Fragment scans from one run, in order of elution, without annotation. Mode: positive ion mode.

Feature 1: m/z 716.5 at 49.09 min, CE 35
mz_values = [575.5, 652.9, 653.6, 698.5]
intensity_values = [100, 2, 8, 1]

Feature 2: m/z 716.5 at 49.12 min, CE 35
mz_values = [575.5, 653.5, 698.5]
intensity_values = [100, 8, 2]

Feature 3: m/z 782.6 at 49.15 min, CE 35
mz_values = [295.3, 445.4, 465.3, 482.8, 494.3, 502.4, 503.1, 520.4, 525.1, 527.6, 558.1, 584.8, 598.6, 599.7, 665.8, 684.7, 706.5, 710.9, 719.4, 721.8, 722.5, 723.5, 735.6, 745.8, 746.5, 751.6, 763.9, 764.6]
intensity_values = [2, 3, 6, 2, 2, 31, 6, 17, 5, 3, 3, 3, 24, 8, 3, 2, 3, 4, 2, 23, 100, 44, 2, 4, 3, 2, 8, 8]

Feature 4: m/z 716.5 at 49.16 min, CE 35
mz_values = [575.6, 653.4, 698.5]
intensity_values = [100, 10, 2]

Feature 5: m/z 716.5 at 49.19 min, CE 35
mz_values = [575.5, 653.5, 698.2]
intensity_values = [100, 8, 2]

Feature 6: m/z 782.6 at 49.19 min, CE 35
mz_values = [452.5, 471.6, 502.4, 503.4, 506.4, 520.7, 521.4, 522.5, 526.5, 551.4, 561.6, 583.6, 585.5, 586.7, 600.5, 653.8, 669.4, 671.6, 695.4, 698.2, 719.9, 721.6, 723.3, 724.3, 725.2, 737.6, 753.3, 765.5]
intensity_values = [14, 11, 35, 41, 9, 51, 69, 11, 14, 19, 12, 10, 21, 15, 26, 16, 12, 17, 15, 11, 11, 10, 100, 77, 36, 19, 10, 77]

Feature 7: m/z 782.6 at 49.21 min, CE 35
mz_values = [267.3, 466.1, 479.4, 502.4, 511.5, 519.8, 520.5, 525.4, 545.5, 568.6, 576.5, 578.5, 584.8, 585.8, 597.9, 598.7, 599.5, 606.7, 607.6, 625.1, 640.7, 653.6, 657.6, 721.9, 722.5, 723.5, 750.1, 763.8]
intensity_values = [3, 3, 3, 10, 2, 4, 12, 2, 5, 2, 2, 2, 2, 4, 7, 15, 5, 3, 3, 2, 3, 4, 2, 27, 100, 33, 3, 6]

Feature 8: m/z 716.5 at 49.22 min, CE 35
mz_values = [575.5, 652.8, 653.5, 698.4]
intensity_values = [100, 1, 9, 1]

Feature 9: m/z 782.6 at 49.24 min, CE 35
mz_values = [249.4, 279.3, 303.3, 353.1, 451.5, 461.5, 502.3, 504.4, 520.2, 520.8, 524.8, 526.7, 540.5, 558.7, 597.5, 598.5, 599.4, 616.0, 646.7, 647.4, 682.3, 722.3, 723.5, 729.3, 741.8, 746.6, 764.0, 782.7]
intensity_values = [1, 1, 2, 1, 1, 1, 5, 1, 4, 2, 4, 2, 1, 1, 5, 12, 5, 3, 1, 1, 4, 100, 29, 2, 2, 2, 4, 3]

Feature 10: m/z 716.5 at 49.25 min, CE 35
mz_values = [575.5, 653.4, 698.3]
intensity_values = [100, 10, 2]

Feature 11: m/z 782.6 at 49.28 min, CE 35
mz_values = [335.8, 419.3, 502.2, 502.8, 520.3, 550.5, 576.5, 597.5, 598.7, 599.6, 610.6, 620.3, 633.1, 641.5, 642.7, 672.7, 700.6, 721.7, 722.5, 723.5, 736.5, 742.1, 747.0, 750.7, 763.2, 764.0, 764.7, 765.8]
intensity_values = [3, 3, 4, 19, 20, 3, 3, 3, 13, 8, 11, 3, 5, 2, 5, 4, 3, 23, 100, 61, 3, 2, 5, 3, 6, 5, 10, 8]

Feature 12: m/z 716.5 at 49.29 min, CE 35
mz_values = [575.5, 653.4, 698.5]
intensity_values = [100, 11, 3]

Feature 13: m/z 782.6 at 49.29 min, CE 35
mz_values = [279.1, 313.4, 351.4, 352.9, 393.4, 403.2, 430.9, 433.1, 441.5, 476.6, 489.6, 502.6, 503.4, 520.5, 521.5, 571.5, 584.7, 607.4, 609.1, 611.5, 651.3, 671.6, 698.4, 723.4, 724.5, 737.7, 743.4, 765.4]
intensity_values = [12, 20, 34, 11, 11, 15, 12, 27, 11, 12, 20, 56, 39, 41, 88, 20, 22, 11, 20, 34, 15, 21, 32, 81, 72, 13, 17, 100]

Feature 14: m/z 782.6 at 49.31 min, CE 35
mz_values = [327.0, 433.7, 500.5, 501.5, 502.5, 506.5, 520.6, 521.4, 522.4, 525.1, 576.5, 577.7, 581.2, 584.7, 598.5, 599.6, 624.5, 638.6, 641.3, 652.5, 684.0, 692.7, 722.3, 723.5, 729.4, 735.7, 762.1, 763.8]
intensity_values = [1, 2, 1, 2, 7, 1, 3, 2, 2, 5, 2, 2, 1, 1, 15, 11, 1, 1, 2, 2, 2, 1, 100, 32, 2, 2, 2, 2]

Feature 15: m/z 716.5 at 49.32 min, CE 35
mz_values = [575.5, 653.4, 697.5, 698.4]
intensity_values = [100, 11, 1, 2]

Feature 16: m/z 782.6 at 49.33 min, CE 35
mz_values = [375.5, 391.2, 435.4, 455.4, 470.5, 502.4, 503.4, 506.4, 520.2, 521.6, 561.1, 571.8, 583.3, 595.1, 600.1, 611.4, 635.5, 650.6, 651.5, 653.4, 671.8, 683.5, 685.5, 699.2, 723.5, 724.6, 725.5, 765.4]
intensity_values = [11, 18, 13, 18, 17, 55, 70, 16, 43, 44, 11, 11, 17, 12, 19, 28, 12, 11, 13, 15, 40, 16, 16, 21, 79, 85, 29, 100]

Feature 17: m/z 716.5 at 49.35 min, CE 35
mz_values = [575.5, 653.4, 698.5]
intensity_values = [100, 12, 2]

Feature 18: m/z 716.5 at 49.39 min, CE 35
mz_values = [575.5, 653.5, 698.3]
intensity_values = [100, 9, 1]

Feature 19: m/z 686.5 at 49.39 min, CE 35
mz_values = [267.1, 281.1, 325.3, 336.2, 341.1, 342.1, 343.0, 355.1, 356.2, 357.2, 359.5, 429.0, 430.0, 431.1, 488.5, 489.6, 497.0, 506.4, 587.2, 588.4, 612.6, 622.5, 623.2, 640.8, 654.1, 668.3, 669.6, 670.2]
intensity_values = [4, 2, 3, 3, 12, 9, 15, 3, 4, 10, 4, 22, 16, 50, 3, 4, 3, 9, 7, 8, 3, 4, 3, 2, 3, 100, 5, 3]

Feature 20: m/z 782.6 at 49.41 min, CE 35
mz_values = [263.4, 325.2, 421.5, 501.5, 502.4, 519.3, 520.5, 521.5, 523.1, 526.3, 538.5, 576.0, 591.8, 598.5, 599.5, 601.5, 647.2, 683.6, 707.6, 719.6, 721.8, 722.5, 723.4, 736.6, 737.7, 763.5, 764.5, 765.5]
intensity_values = [1, 1, 2, 2, 14, 2, 12, 5, 2, 1, 1, 2, 2, 18, 7, 1, 1, 2, 2, 2, 28, 100, 32, 3, 1, 4, 5, 2]

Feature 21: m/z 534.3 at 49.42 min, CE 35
mz_values = [209.2, 249.3, 265.1, 293.2, 369.1, 383.2, 432.3, 488.5, 489.2]
intensity_values = [2, 2, 1, 6, 14, 7, 2, 15, 100]

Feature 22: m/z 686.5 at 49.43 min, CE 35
mz_values = [295.0, 326.9, 341.2, 342.2, 343.1, 355.1, 357.2, 358.9, 360.8, 429.1, 430.6, 431.2, 447.3, 506.5, 587.4, 588.5, 598.5, 605.5, 606.7, 623.5, 633.3, 640.6, 641.6, 642.6, 666.8, 667.8, 668.5, 669.7]
intensity_values = [2, 3, 13, 6, 15, 4, 4, 3, 2, 21, 39, 19, 2, 8, 8, 7, 3, 3, 2, 4, 3, 6, 3, 3, 2, 23, 100, 4]

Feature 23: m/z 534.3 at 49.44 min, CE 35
mz_values = [209.3, 249.3, 265.2, 293.2, 369.1, 383.2, 432.2, 487.6, 489.1]
intensity_values = [2, 2, 2, 6, 14, 6, 1, 1, 100]

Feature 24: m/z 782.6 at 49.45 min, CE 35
mz_values = [353.1, 391.3, 434.5, 480.1, 490.0, 502.3, 503.6, 517.6, 519.2, 520.4, 521.4, 541.7, 569.5, 577.4, 585.8, 592.6, 597.4, 598.5, 599.4, 614.4, 620.4, 629.4, 708.7, 722.4, 723.4, 737.2, 746.1, 764.5]
intensity_values = [3, 3, 4, 3, 2, 31, 5, 4, 4, 27, 3, 2, 2, 4, 3, 3, 3, 8, 16, 6, 2, 3, 2, 100, 37, 7, 4, 17]

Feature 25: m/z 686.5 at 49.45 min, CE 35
mz_values = [321.3, 335.2, 341.2, 342.2, 343.2, 355.2, 355.9, 357.1, 360.5, 363.6, 429.0, 430.1, 431.0, 506.3, 513.5, 557.4, 587.2, 588.4, 605.6, 611.5, 612.5, 622.7, 640.6, 642.1, 651.2, 667.6, 668.4, 669.3]
intensity_values = [2, 3, 15, 10, 12, 4, 2, 11, 4, 2, 19, 16, 51, 10, 2, 2, 8, 11, 6, 3, 3, 3, 6, 3, 4, 21, 100, 5]

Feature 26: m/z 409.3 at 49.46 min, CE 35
mz_values = [145.1, 169.2, 173.2, 199.1, 201.3, 203.2, 207.2, 209.3, 211.3, 213.2, 221.3, 227.3, 229.3, 231.3, 253.1, 269.3, 281.3, 287.2, 289.3, 299.3, 300.3, 301.3, 307.3, 317.4, 335.3, 353.2, 373.4, 391.3]
intensity_values = [8, 7, 9, 11, 24, 7, 9, 18, 11, 10, 46, 7, 14, 14, 8, 7, 9, 31, 8, 9, 100, 9, 7, 7, 13, 11, 13, 83]

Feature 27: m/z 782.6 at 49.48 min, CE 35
mz_values = [375.3, 397.5, 431.2, 455.4, 480.4, 502.5, 503.4, 520.4, 521.3, 576.3, 585.8, 591.6, 597.6, 598.7, 599.7, 623.8, 640.1, 641.7, 659.4, 695.6, 721.7, 722.4, 723.4, 735.8, 738.4, 750.3, 763.7, 764.4]
intensity_values = [2, 3, 2, 2, 2, 16, 4, 13, 1, 2, 1, 1, 3, 15, 9, 2, 1, 4, 2, 2, 12, 100, 33, 1, 4, 2, 5, 4]

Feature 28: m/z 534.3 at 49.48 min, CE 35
mz_values = [209.2, 249.2, 263.2, 265.2, 293.2, 369.2, 383.2, 432.3, 487.6, 489.1]
intensity_values = [2, 2, 1, 1, 6, 12, 6, 3, 2, 100]

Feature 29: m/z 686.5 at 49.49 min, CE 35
mz_values = [283.2, 318.5, 341.0, 342.3, 343.1, 355.2, 356.1, 357.1, 358.8, 429.1, 430.1, 431.0, 506.2, 509.2, 573.6, 586.7, 587.6, 588.5, 599.3, 605.4, 625.7, 626.5, 627.9, 640.6, 649.6, 667.8, 668.6, 669.7]
intensity_values = [3, 3, 12, 11, 14, 4, 4, 4, 3, 27, 13, 59, 6, 3, 3, 3, 8, 9, 3, 6, 3, 3, 3, 3, 3, 32, 100, 6]

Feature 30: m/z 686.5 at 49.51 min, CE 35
mz_values = [325.1, 327.3, 341.1, 342.0, 343.2, 355.1, 356.4, 357.1, 358.3, 359.7, 360.4, 429.0, 430.1, 431.1, 506.1, 506.8, 586.7, 587.6, 599.7, 606.1, 622.5, 625.5, 627.7, 640.7, 652.9, 667.9, 668.5, 669.5]
intensity_values = [3, 5, 19, 6, 19, 9, 4, 3, 4, 4, 5, 28, 19, 50, 4, 6, 3, 8, 3, 4, 4, 3, 5, 13, 3, 42, 100, 8]

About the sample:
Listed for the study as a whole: Medicago truncatula, blank sample
Mass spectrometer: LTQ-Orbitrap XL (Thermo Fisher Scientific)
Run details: cultivar: Jemalong A17; organism: Medicago truncatula; tissue: shoot
Dataset: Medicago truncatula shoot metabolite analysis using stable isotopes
